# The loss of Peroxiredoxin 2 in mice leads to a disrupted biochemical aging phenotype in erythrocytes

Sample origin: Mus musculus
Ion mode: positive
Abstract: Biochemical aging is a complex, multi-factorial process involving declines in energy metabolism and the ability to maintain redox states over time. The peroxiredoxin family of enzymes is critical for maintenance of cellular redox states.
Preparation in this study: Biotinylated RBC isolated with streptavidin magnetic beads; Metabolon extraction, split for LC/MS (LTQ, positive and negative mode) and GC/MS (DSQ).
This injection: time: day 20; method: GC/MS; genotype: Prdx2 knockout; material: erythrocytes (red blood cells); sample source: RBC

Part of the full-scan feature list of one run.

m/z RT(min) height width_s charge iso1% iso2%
205.0 13.81 9.0e4 2 - - -
265.1 13.82 7.5e4 2 - - -
55.0 13.82 6.6e4 3 - - -
192.8 13.83 6.9e4 2 - - -
93.1 13.83 6.8e4 5 - - -
327.2 13.83 6.1e4 4 - - -
205.6 13.83 8.6e4 1 - - -
266.3 13.84 6.6e4 2 - - -
206.4 13.86 1.0e5 2 - - -
267.3 13.86 8.5e4 3 - - -
132.7 13.86 6.9e4 2 - - -
145.1 13.87 7.0e4 2 - - -
55.1 13.87 8.0e4 4 - - -
190.6 13.88 1.6e5 1 - - -
149.2 13.88 6.3e4 1 - - -
325.0 13.88 6.7e4 5 - - -
342.1 13.88 8.3e4 2 - - -
429.2 13.88 7.7e4 2 - - -
132.1 13.88 6.5e4 2 - - -
326.5 13.89 5.9e4 2 - - -
130.7 13.90 6.2e4 1 - - -
221.1 13.90 1.5e5 2 - - -
148.1 13.90 9.8e4 2 - - -
222.0 13.90 8.4e4 1 - - -
204.1 13.91 6.3e4 2 - - -
206.5 13.91 2.0e5 3 - - -
95.1 13.91 6.9e4 3 - - -
95.3 13.92 6.3e4 3 - - -
265.1 13.93 7.9e4 3 - - -
132.7 13.93 9.4e4 2 - - -
146.5 13.93 8.7e4 2 - - -
190.4 13.93 7.1e4 3 - - -
205.3 13.94 9.1e4 3 - - -
356.2 13.94 7.3e4 2 - - -
129.1 13.94 5.7e4 1 - - -
190.8 13.95 1.2e5 2 - - -
206.1 13.96 1.3e5 4 - - -
69.3 13.96 6.3e4 1 - - -
72.2 13.97 1.1e5 6 - - -
96.1 13.98 1.3e5 4 - - -
